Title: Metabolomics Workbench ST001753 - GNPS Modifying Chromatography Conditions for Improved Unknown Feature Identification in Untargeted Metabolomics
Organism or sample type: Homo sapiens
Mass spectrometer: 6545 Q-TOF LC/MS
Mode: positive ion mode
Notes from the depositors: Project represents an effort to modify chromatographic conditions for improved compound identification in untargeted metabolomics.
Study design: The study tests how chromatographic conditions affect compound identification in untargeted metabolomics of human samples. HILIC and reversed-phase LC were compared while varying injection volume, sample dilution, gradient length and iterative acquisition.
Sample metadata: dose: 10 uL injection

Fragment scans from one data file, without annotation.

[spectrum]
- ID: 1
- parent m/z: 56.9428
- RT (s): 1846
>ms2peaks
42.0343 / 95
56.9421 / 999

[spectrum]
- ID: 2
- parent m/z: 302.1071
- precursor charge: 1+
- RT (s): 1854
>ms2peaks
69.0317 / 14
92.0491 / 21
106.0637 / 18
120.0437 / 14
134.0596 / 31
136.0743 / 35
162.0540 / 60
167.0830 / 15
172.1121 / 23
183.0653 / 14
184.1124 / 36
185.0806 / 15
185.0962 / 21
186.0913 / 61
188.0695 / 31
200.0723 / 34
200.1082 / 79
211.0980 / 21
212.1051 / 31
213.0874 / 26
214.0859 / 101
227.0773 / 25
227.1192 / 17
228.1025 / 197
238.0874 / 33
239.0706 / 18
240.1024 / 15
241.0922 / 46
242.0809 / 80
242.0998 / 111
255.1109 / 27
256.0981 / 999
257.0991 / 16
274.1073 / 22
274.1252 / 19
284.1032 / 104

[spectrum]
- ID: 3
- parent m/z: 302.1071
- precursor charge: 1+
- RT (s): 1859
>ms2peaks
95.0498 / 20
120.0439 / 23
136.0757 / 35
146.0625 / 19
154.0641 / 21
162.0549 / 118
169.0876 / 20
186.0929 / 26
188.0739 / 17
197.0811 / 21
198.0900 / 29
200.0694 / 35
200.1072 / 44
200.1203 / 32
210.0950 / 33
211.0758 / 22
211.0931 / 24
214.0855 / 94
227.0849 / 24
227.1201 / 21
228.0670 / 26
228.1026 / 210
229.0658 / 22
238.0889 / 32
240.0952 / 18
241.0918 / 44
242.0985 / 147
243.0897 / 16
256.0987 / 999
257.1030 / 19
267.0650 / 17
269.0704 / 29
274.1220 / 31
284.0900 / 68
284.1090 / 83
302.1050 / 77

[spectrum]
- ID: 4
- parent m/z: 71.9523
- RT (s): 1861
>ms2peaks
42.0334 / 143
43.9525 / 5
44.0497 / 27
55.0540 / 156
55.9344 / 143
55.9570 / 22
56.0496 / 45
57.0575 / 232
71.9521 / 999

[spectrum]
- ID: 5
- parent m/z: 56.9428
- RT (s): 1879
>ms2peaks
42.0337 / 34
56.9420 / 999

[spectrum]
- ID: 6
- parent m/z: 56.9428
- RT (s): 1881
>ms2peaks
42.0342 / 47
56.9426 / 999

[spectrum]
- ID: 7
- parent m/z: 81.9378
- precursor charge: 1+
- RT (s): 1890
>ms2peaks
41.0379 / 999
41.0601 / 34
53.9388 / 47
67.0429 / 629
80.0475 / 119

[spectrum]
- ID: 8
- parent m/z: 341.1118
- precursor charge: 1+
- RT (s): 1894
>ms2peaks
41.0000 / 57
58.9598 / 57
72.0799 / 31
84.0779 / 34
97.9410 / 54
100.0380 / 75
137.0605 / 63
146.0575 / 36
176.9819 / 74
177.0840 / 68
199.9072 / 51
206.0289 / 31
206.8075 / 31
212.9158 / 47
224.0563 / 36
227.8489 / 48
236.0195 / 29
236.0859 / 67
256.9420 / 47
262.0710 / 67
266.7725 / 51
268.0732 / 45
279.1094 / 909
279.8947 / 30
281.0593 / 32
282.0964 / 35
294.3047 / 27
297.0963 / 77
306.0573 / 28
307.0655 / 34
309.0234 / 42
309.0674 / 41
313.8356 / 24
323.0978 / 999
324.0729 / 218
341.1098 / 504

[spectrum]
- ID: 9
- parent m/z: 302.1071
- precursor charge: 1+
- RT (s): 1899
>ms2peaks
67.0541 / 12
105.0341 / 17
112.1000 / 14
112.9915 / 16
120.0446 / 35
122.0610 / 39
128.0023 / 16
136.0759 / 34
139.0362 / 24
154.0803 / 15
155.0833 / 20
158.0558 / 20
162.0552 / 158
162.0907 / 21
163.0551 / 16
172.1102 / 21
186.0891 / 27
186.1234 / 15
188.0711 / 21
198.0869 / 14
199.0159 / 31
200.0685 / 18
200.1053 / 67
213.1055 / 40
214.0880 / 78
225.0767 / 55
228.1026 / 149
239.0735 / 18
240.1051 / 13
241.0877 / 37
242.0933 / 37
255.1138 / 18
256.0970 / 999
267.0893 / 24
274.1045 / 15
284.0898 / 83

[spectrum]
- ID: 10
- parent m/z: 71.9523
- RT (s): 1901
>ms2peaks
40.1579 / 12
40.9026 / 35
42.0343 / 171
44.0498 / 89
55.0548 / 82
55.9349 / 242
55.9573 / 245
56.0497 / 138
57.0574 / 723
57.0860 / 17
71.9522 / 999

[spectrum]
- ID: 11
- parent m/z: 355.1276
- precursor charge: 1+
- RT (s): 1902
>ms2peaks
43.0549 / 255
45.0341 / 241
58.9600 / 76
84.0782 / 76
123.0380 / 75
128.0723 / 101
135.1136 / 86
145.0442 / 174
149.0254 / 78
159.0901 / 179
183.0502 / 230
184.1318 / 136
185.0692 / 183
188.9998 / 136
205.1050 / 106
208.1351 / 157
209.0799 / 170
211.0591 / 599
212.0653 / 168
213.1014 / 96
226.0820 / 88
252.0876 / 98
254.0839 / 250
255.1072 / 125
267.0026 / 79
274.8867 / 82
276.8322 / 82
284.0373 / 108
293.8004 / 144
310.0059 / 95
312.1044 / 146
323.1033 / 187
323.9085 / 209
337.0559 / 154
338.2363 / 103
355.1264 / 999

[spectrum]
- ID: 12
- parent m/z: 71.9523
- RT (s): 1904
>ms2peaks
40.2042 / 11
42.0346 / 232
43.4545 / 139
44.0130 / 98
44.0501 / 36
55.0542 / 301
55.9347 / 469
55.9579 / 124
56.0492 / 128
57.0584 / 376
71.9518 / 999

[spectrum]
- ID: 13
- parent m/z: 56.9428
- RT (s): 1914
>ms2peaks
42.0347 / 48
56.9426 / 999

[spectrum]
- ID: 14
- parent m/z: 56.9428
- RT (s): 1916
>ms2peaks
55.9347 / 999
56.0501 / 101
56.9417 / 198
56.9648 / 138
57.0512 / 21

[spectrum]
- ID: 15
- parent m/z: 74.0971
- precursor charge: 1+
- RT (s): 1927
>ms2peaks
41.9561 / 85
42.0331 / 238
46.0644 / 999
46.1108 / 24
46.5103 / 650
46.5386 / 31
49.9868 / 298
52.0329 / 529
52.0636 / 25
55.9338 / 257
56.9345 / 571
57.9339 / 227
74.0952 / 223

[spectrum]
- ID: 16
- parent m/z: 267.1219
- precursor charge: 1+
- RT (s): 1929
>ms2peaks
57.0693 / 409
81.0682 / 85
82.9590 / 186
83.0471 / 163
84.0799 / 62
96.9378 / 65
107.0864 / 109
122.9870 / 88
125.0077 / 23
126.9695 / 81
146.8955 / 50
154.0750 / 196
154.9765 / 21
165.8658 / 153
167.0343 / 16
174.9804 / 83
175.1178 / 74
183.0419 / 48
187.0923 / 139
187.8486 / 49
190.9170 / 156
195.0608 / 94
207.1028 / 120
207.9862 / 10
220.8727 / 69
267.1187 / 999

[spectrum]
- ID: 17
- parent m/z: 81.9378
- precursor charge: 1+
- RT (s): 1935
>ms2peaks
53.0386 / 971
53.0589 / 45
66.0416 / 999
66.0712 / 59
67.0398 / 241

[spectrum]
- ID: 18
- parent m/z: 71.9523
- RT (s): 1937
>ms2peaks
40.1100 / 11
40.1402 / 17
42.0343 / 109
43.0401 / 78
44.0503 / 113
55.0536 / 248
55.9345 / 245
55.9576 / 322
56.0501 / 122
56.0827 / 5
56.1236 / 19
56.1502 / 54
57.0579 / 214
69.0537 / 44
71.9522 / 999

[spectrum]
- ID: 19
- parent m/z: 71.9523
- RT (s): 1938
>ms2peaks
42.0349 / 143
42.0577 / 9
44.0145 / 44
44.0510 / 33
55.0538 / 63
55.9344 / 225
55.9806 / 17
56.0499 / 29
56.1736 / 19
57.0584 / 361
70.0663 / 50
71.9518 / 999

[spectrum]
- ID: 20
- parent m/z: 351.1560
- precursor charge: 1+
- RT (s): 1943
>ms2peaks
99.0421 / 40
121.0516 / 36
127.0388 / 36
129.0542 / 41
146.0941 / 37
148.0744 / 40
148.9963 / 61
162.0503 / 32
162.0892 / 96
163.0868 / 157
164.0935 / 127
164.1048 / 83
179.1161 / 30
187.0890 / 41
188.0713 / 37
188.1010 / 50
189.1043 / 35
190.0848 / 188
191.0825 / 100
202.0846 / 32
205.0971 / 999
206.0799 / 89
206.1042 / 262
207.1124 / 289
213.1575 / 45
215.1193 / 107
216.0684 / 37
216.1004 / 92
233.1268 / 61
269.1221 / 69
271.1440 / 34
291.1309 / 51
297.1189 / 35
315.1306 / 112
333.1442 / 60
351.1548 / 350

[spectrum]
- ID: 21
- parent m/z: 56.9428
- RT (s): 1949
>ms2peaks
55.9348 / 999
56.0499 / 100
56.9423 / 244
56.9652 / 147

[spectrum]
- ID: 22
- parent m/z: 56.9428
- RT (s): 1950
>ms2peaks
55.9346 / 999
56.0496 / 163
56.9424 / 247
56.9654 / 73
57.0537 / 24

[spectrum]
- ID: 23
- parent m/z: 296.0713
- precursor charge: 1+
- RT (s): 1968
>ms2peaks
49.9696 / 17
53.9392 / 120
93.9725 / 70
100.9505 / 60
113.0399 / 78
122.9873 / 53
128.9856 / 999
129.1722 / 18
136.0203 / 56
139.9653 / 47
154.0018 / 59
163.0191 / 15
167.8590 / 53
187.1016 / 83
189.0421 / 23
234.8286 / 36
237.0224 / 27
240.8245 / 63
265.9712 / 101
269.1231 / 120

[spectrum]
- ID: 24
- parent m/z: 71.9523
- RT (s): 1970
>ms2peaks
42.0345 / 140
42.0597 / 10
44.0497 / 14
55.0550 / 49
55.9360 / 37
55.9575 / 92
56.0492 / 115
57.0579 / 312
69.9365 / 54
71.9514 / 999

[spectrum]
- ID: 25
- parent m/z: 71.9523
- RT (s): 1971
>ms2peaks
40.0983 / 11
40.1119 / 10
42.0343 / 134
44.0497 / 98
55.0545 / 380
55.9350 / 116
55.9582 / 123
56.0494 / 79
57.0577 / 267
57.0861 / 7
71.9516 / 999

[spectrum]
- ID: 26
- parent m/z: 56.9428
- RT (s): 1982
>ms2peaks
55.9347 / 999
56.0495 / 155
56.9423 / 225
56.9655 / 107
57.0533 / 27

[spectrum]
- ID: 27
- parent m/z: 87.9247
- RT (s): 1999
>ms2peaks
41.0395 / 299
42.0351 / 357
43.0554 / 830
43.9640 / 39
44.0510 / 377
45.0344 / 434
46.0660 / 985
46.9876 / 983
47.0132 / 10
53.9391 / 106
55.9349 / 999
55.9575 / 834
60.0451 / 317
60.0807 / 40
69.9343 / 816
70.0664 / 484
70.0916 / 25
70.9423 / 215
71.0712 / 142
71.9298 / 173
71.9530 / 98
72.9365 / 258
72.9682 / 16

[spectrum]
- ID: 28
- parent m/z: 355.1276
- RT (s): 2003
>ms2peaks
86.0946 / 24
98.0593 / 38
121.0840 / 74
134.9627 / 44
137.8843 / 39
182.8775 / 71
197.0780 / 106
204.8188 / 30
206.0441 / 47
208.9438 / 43
209.0755 / 25
211.0601 / 63
219.8165 / 29
224.0130 / 28
228.0623 / 50
229.0691 / 73
250.9369 / 41
254.1036 / 38
273.8145 / 56
279.1103 / 408
280.1085 / 51
280.7889 / 32
295.1187 / 44
296.0841 / 31
297.0804 / 30
305.0779 / 38
306.9081 / 24
309.8016 / 41
311.1332 / 45
323.1000 / 999
324.1078 / 95
325.3680 / 37
326.7419 / 32
337.1116 / 23
337.1428 / 36
355.1243 / 283

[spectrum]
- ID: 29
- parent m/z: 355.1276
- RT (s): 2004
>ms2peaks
60.0436 / 46
64.9778 / 32
70.0648 / 29
84.0068 / 28
120.0780 / 41
148.0585 / 90
150.0306 / 70
151.0352 / 97
163.0740 / 45
173.0367 / 56
211.0601 / 49
217.0964 / 31
228.0602 / 64
229.0713 / 35
250.8774 / 39
253.0920 / 28
257.9048 / 28
265.8228 / 29
268.0503 / 57
278.0434 / 88
279.1098 / 676
280.1101 / 50
282.0945 / 83
282.1148 / 62
292.9420 / 58
297.0860 / 96
305.0752 / 102
308.9290 / 31
311.1151 / 110
312.1130 / 87
323.0995 / 999
323.2638 / 26
324.1029 / 178
337.1267 / 27
338.1169 / 40
355.1273 / 245

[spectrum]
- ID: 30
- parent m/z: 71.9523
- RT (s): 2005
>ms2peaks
40.2749 / 16
41.0390 / 71
42.0342 / 273
42.0568 / 7
44.0501 / 221
53.0293 / 78
53.0376 / 55
55.0549 / 84
55.9346 / 262
55.9571 / 140
56.0497 / 378
56.0804 / 7
57.0579 / 291
57.5579 / 11
71.9520 / 999

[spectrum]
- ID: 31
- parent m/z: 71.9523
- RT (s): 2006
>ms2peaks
40.2174 / 47
42.0347 / 161
43.0177 / 148
43.9513 / 56
44.0496 / 246
52.9402 / 44
55.0553 / 99
55.9348 / 125
55.9580 / 132
56.0219 / 22
56.0498 / 404
56.9644 / 72
57.0581 / 914
71.9521 / 999

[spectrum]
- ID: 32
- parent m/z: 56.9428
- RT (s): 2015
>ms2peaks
42.0350 / 74
56.9426 / 999

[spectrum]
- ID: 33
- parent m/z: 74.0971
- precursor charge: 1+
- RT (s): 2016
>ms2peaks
41.9569 / 31
42.0353 / 46
44.0499 / 124
46.0656 / 999
55.9360 / 60
56.9353 / 533

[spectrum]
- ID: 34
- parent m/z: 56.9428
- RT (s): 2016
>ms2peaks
42.0336 / 77
56.9422 / 999

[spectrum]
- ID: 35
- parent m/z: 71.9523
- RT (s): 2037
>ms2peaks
40.1601 / 12
40.7019 / 13
41.0399 / 11
42.0347 / 255
44.0502 / 147
53.0391 / 72
55.0555 / 244
55.9350 / 315
55.9574 / 237
56.0482 / 7
56.2045 / 20
57.0579 / 260
57.0863 / 10
60.9302 / 33
71.9524 / 999

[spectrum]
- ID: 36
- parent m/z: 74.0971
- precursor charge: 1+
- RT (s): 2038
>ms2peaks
42.0340 / 162
46.0653 / 999
56.9351 / 109
74.0958 / 280

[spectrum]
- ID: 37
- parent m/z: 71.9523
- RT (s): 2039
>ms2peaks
40.1120 / 27
42.0335 / 212
44.0497 / 141
55.0551 / 228
55.9345 / 514
55.9569 / 97
56.0497 / 596
56.1565 / 12
57.0576 / 515
70.0661 / 46
71.9518 / 999

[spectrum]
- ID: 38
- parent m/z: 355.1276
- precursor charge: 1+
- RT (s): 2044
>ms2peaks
70.0665 / 35
71.0480 / 31
103.0173 / 22
127.0849 / 24
132.9551 / 13
144.9938 / 19
163.0969 / 18
195.0857 / 14
219.8999 / 14
226.8029 / 23
228.0833 / 27
233.0396 / 17
235.0949 / 35
238.8144 / 20
243.9761 / 41
255.1140 / 13
267.0810 / 17
277.0342 / 25
278.0334 / 28
279.1090 / 589
280.1168 / 55
280.7966 / 26
282.0926 / 29
291.1223 / 19
296.0909 / 36
297.0899 / 14
301.1091 / 19
305.0866 / 19
311.1205 / 78
323.0998 / 999
323.1684 / 19
324.1018 / 38
325.0003 / 19
337.0900 / 27
340.1046 / 25
355.1281 / 114

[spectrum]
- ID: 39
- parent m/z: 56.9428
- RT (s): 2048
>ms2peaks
41.0384 / 41
42.0338 / 74
55.0407 / 41
56.9420 / 999

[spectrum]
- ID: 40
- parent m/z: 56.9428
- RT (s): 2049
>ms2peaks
42.0334 / 63
56.9425 / 999
